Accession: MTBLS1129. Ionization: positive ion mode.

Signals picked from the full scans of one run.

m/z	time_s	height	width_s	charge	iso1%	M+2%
439.226	440	1.3e4	7	1	24	-
536.406	440	1.2e4	4	-	-	-
245.224	440	8.1e3	4	-	-	-
355.283	440	7.5e3	6	1	38	-
361.234	441	1.3e4	17	1	24	-
149.080	441	5.3e3	18	-	-	-
125.085	441	9.7e3	6	-	-	-
261.130	441	5.7e3	7	-	-	-
215.093	441	5.7e3	44	-	-	-
166.106	441	4.1e3	8	-	-	-
450.298	442	6.4e3	5	-	-	-
371.767	442	4.7e3	5	1	35	-
400.303	442	4.4e3	14	-	-	-
337.103	442	4.3e3	22	-	-	-
425.216	442	4.3e3	9	-	-	-
125.081	442	9.7e3	2	-	-	-
516.383	443	4.0e3	3	-	-	-
413.268	443	6.9e3	11	1	21	-
185.115	443	5.5e3	19	-	-	-
428.333	443	7.2e3	14	-	-	-
496.338	444	1.2e4	4	1	20	-
478.328	444	1.0e4	14	1	25	-
552.328	444	1.3e4	14	1	34	-
735.418	444	1.1e4	3	1	39	-
263.237	444	4.8e3	2	-	-	-
492.567	445	1.6e4	3	-	-	-
530.291	445	5.6e3	4	1	28	-
320.331	445	5.5e3	4	1	24	-
487.246	445	4.3e3	4	-	-	-
538.386	446	2.3e4	3	1	25	-
515.337	446	1.1e4	5	1	55	-
560.372	446	9.6e3	4	1	30	-
516.346	446	7.1e3	5	-	-	-
229.139	446	6.1e3	11	-	-	-
534.391	446	7.6e3	6	1	27	-
574.310	446	4.5e3	7	-	-	-
858.431	446	4.3e3	2	-	-	-
880.416	446	4.1e3	3	1	53	-
553.323	446	4.1e3	22	-	-	-
536.407	447	1.6e4	4	-	-	-
744.564	447	5.8e3	4	-	-	-
558.389	447	4.5e3	4	-	-	-
709.490	447	4.0e3	21	-	-	-
788.611	447	1.6e4	10	-	-	-
383.164	447	8.2e3	3	1	24	-
259.166	447	5.0e3	3	-	-	-
269.224	447	4.7e3	4	-	-	-
518.359	448	3.0e4	3	1	25	9
405.256	448	1.9e4	2	-	-	-
351.218	448	1.8e4	3	1	33	17
293.226	448	1.2e4	3	1	24	-
329.573	448	9.8e3	2	-	-	-
435.182	448	7.4e3	3	1	33	-
755.534	448	7.3e3	6	-	-	-
744.575	448	5.4e3	10	-	-	-
717.412	448	4.1e3	3	1	56	-
519.361	448	7.4e3	4	1	35	-
728.570	448	6.0e3	11	-	-	-
540.340	448	4.2e3	5	-	-	-
480.343	448	2.4e4	4	1	22	-
746.600	448	6.8e3	10	-	-	-
247.167	448	4.9e3	3	-	-	-
562.421	449	5.7e3	4	1	36	-
410.760	449	5.6e3	14	-	-	-
149.083	449	4.5e3	2	-	-	-
400.299	449	4.1e3	5	-	-	-
146.979	449	6.0e3	50	-	-	-
491.274	449	2.0e4	3	-	-	-
256.263	450	1.6e4	5	-	-	-
708.488	450	1.2e4	86	-	-	-
280.095	450	7.1e3	18	-	-	-
310.309	450	7.0e3	7	-	-	-
184.985	451	8.4e3	17	-	-	-
234.040	451	8.4e3	13	-	-	-
133.063	451	4.8e3	65	-	-	-
343.286	451	1.7e4	16	-	-	-
510.317	451	6.4e3	9	1	18	-
472.362	451	5.3e3	17	1	26	-
504.345	451	5.3e3	13	1	31	26
142.985	451	5.3e3	3	-	-	-
798.526	451	5.1e3	5	1	34	-
359.238	451	4.2e3	17	-	-	-
378.297	451	5.8e3	8	-	-	-
166.106	452	4.4e3	8	-	-	-
237.219	452	2.3e4	3	-	-	-
311.151	452	7.8e3	2	-	-	-
219.210	452	7.8e3	3	-	-	-
352.177	452	7.4e3	3	-	-	-
234.037	452	8.2e3	2	-	-	-
735.670	453	1.8e4	3	-	-	-
742.775	453	1.0e4	1	-	-	-
484.468	453	4.5e3	3	-	-	-
455.183	453	2.5e4	3	1	24	-
368.203	453	2.2e4	2	-	-	-
714.741	453	1.6e4	2	-	-	-
159.076	453	1.5e4	3	-	-	-
721.190	453	1.5e4	3	-	-	-
377.185	453	1.4e4	3	2	47	-
473.411	453	1.3e4	2	-	-	-
753.358	453	7.9e3	3	1	42	-
804.397	453	7.7e3	3	1	51	-
378.185	453	7.0e3	3	2	40	-
529.253	453	6.5e3	3	-	-	-
368.197	454	2.0e4	3	2	50	-
325.138	454	6.3e3	4	-	-	-
360.213	454	5.8e3	2	-	-	-
582.371	454	5.3e3	14	-	-	-
411.181	454	7.4e3	5	1	30	-
633.516	454	5.7e3	4	1	46	-
410.761	454	4.6e3	14	-	-	-
813.682	455	1.8e4	33	1	46	15
717.892	455	1.2e4	2	-	-	-
712.451	455	1.1e4	3	-	-	-
245.227	455	1.0e4	3	-	-	-
128.061	455	9.8e3	3	-	-	-
203.180	455	8.9e3	4	-	-	-
713.443	455	8.3e3	13	-	-	-
249.185	455	7.6e3	4	-	-	-
209.153	455	7.3e3	3	-	-	-
135.116	455	7.1e3	4	-	-	-
177.163	455	6.9e3	3	-	-	-
718.546	455	6.7e3	8	-	-	-
105.069	455	5.3e3	3	-	-	-
346.273	455	5.0e3	4	-	-	-
510.451	455	4.9e3	4	-	-	-
755.371	455	4.8e3	3	-	-	-
471.330	455	4.6e3	60	-	-	-
163.147	455	4.6e3	2	-	-	-
119.084	455	4.5e3	3	-	-	-
425.212	455	4.4e3	15	-	-	-
594.482	455	4.3e3	7	-	-	-
553.330	455	4.2e3	3	-	-	-
574.312	455	4.0e3	11	-	-	-
327.215	455	2.7e4	4	1	32	-
359.166	455	2.3e4	4	1	20	-
669.416	455	1.8e4	5	1	41	9
207.137	455	1.8e4	3	1	16	-
687.387	455	1.3e4	4	1	44	49
850.549	455	1.1e4	3	1	39	-
835.660	455	1.1e4	2	1	54	18
701.487	455	1.1e4	3	-	-	-
789.626	455	1.0e4	34	-	-	-
744.573	455	1.0e4	4	-	-	-
223.170	455	9.4e3	2	-	-	-
147.044	455	9.2e3	2	-	-	-
739.387	455	8.6e3	2	-	-	-
115.055	455	8.3e3	3	-	-	-
131.085	455	8.1e3	3	-	-	-
185.132	455	8.0e3	1	-	-	-
605.548	455	7.5e3	41	1	45	-
517.290	455	7.0e3	3	-	-	-
171.116	455	6.8e3	3	-	-	-
121.101	455	6.0e3	4	-	-	-
627.530	455	6.0e3	18	1	44	-
703.844	455	6.0e3	3	-	-	-
189.126	455	5.9e3	3	-	-	-
772.615	455	5.7e3	34	1	37	62
161.097	455	5.4e3	4	-	-	-
91.054	455	5.3e3	4	-	-	-
358.157	455	5.2e3	4	-	-	-
769.578	455	5.1e3	3	-	-	-
145.100	455	5.1e3	3	-	-	-
129.070	455	5.0e3	3	-	-	-
167.105	455	5.0e3	4	-	-	-
770.582	455	5.0e3	3	-	-	-
745.482	455	4.9e3	4	-	-	-
898.550	455	4.9e3	3	1	47	-
151.147	455	4.9e3	4	-	-	-
848.539	455	4.7e3	3	-	-	-
603.532	455	4.6e3	39	-	-	-
137.131	455	4.6e3	3	-	-	-
858.585	455	4.4e3	3	-	-	-
218.154	455	4.0e3	3	-	-	-
678.505	455	2.9e4	35	1	32	9
270.279	455	2.8e4	3	-	-	-
118.065	455	2.6e4	31	-	-	-
746.599	455	1.2e4	28	1	40	-
217.158	455	1.0e4	3	-	-	-
365.160	455	7.6e3	5	-	-	-
417.199	455	5.9e3	3	-	-	-
191.179	455	5.6e3	3	-	-	-
175.147	455	5.1e3	3	-	-	-
804.839	455	5.0e3	3	-	-	-
149.094	455	4.9e3	2	-	-	-
723.477	455	4.6e3	2	-	-	-
625.517	455	4.1e3	10	-	-	-
748.524	456	6.4e3	39	-	-	-
193.122	456	4.8e3	4	-	-	-
745.599	456	4.2e3	26	-	-	-
720.557	456	4.9e3	5	-	-	-
824.553	456	4.3e3	3	-	-	-
502.327	456	1.7e4	4	1	24	-
731.362	457	1.2e4	2	-	-	-
313.271	457	1.0e4	3	1	20	-
732.374	457	4.8e3	3	-	-	-
425.287	457	1.4e4	4	1	20	-
482.355	457	6.8e3	3	-	-	-
740.484	457	1.3e4	2	-	-	-
283.278	457	6.6e3	4	-	-	-
738.468	457	6.9e3	2	1	46	-
